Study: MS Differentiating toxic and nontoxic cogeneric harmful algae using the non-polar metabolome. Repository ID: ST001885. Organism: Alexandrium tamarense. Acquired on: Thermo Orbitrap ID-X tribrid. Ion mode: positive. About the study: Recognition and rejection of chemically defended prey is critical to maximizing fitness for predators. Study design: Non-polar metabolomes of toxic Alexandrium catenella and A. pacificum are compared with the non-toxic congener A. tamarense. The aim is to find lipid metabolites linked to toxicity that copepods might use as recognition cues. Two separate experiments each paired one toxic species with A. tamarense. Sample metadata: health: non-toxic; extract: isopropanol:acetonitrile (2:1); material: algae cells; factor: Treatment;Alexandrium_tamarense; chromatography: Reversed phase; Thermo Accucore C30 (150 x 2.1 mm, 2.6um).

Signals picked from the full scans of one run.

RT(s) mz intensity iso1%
408 1014.833 1.7e6 76
408 1192.932 1.1e6 93
408 173.449 9.1e5 -
408 1061.834 8.3e5 55
408 740.640 6.9e5 48
408 835.717 5.6e5 -
408 844.645 4.8e5 -
408 946.692 4.1e5 -
408 765.578 3.8e5 -
408 940.828 3.7e5 -
408 1098.855 3.6e5 55
408 1371.032 3.2e5 -
409 960.691 1.7e6 28
409 508.545 1.5e6 44
409 953.606 7.9e5 92
409 1028.849 7.1e5 102
409 876.729 6.0e5 56
409 1000.796 5.2e5 93
409 914.636 3.8e5 -
409 663.454 3.2e5 -
409 1149.758 2.6e6 68
409 1170.818 2.4e6 71
409 847.646 1.7e6 51
409 1078.865 1.2e6 48
409 909.737 8.4e5 -
409 955.700 7.8e5 46
409 848.698 6.6e5 -
409 926.781 5.7e5 -
409 1171.740 5.1e5 -
409 1232.964 4.6e5 -
409 925.733 4.3e5 -
409 1004.734 3.7e5 -
409 808.703 3.5e5 -
409 1014.812 3.2e5 -
410 994.771 2.6e6 59
410 1064.849 1.6e6 78
410 1535.174 4.1e5 -
410 977.800 4.1e5 -
410 565.567 4.0e5 -
410 1216.065 2.9e6 56
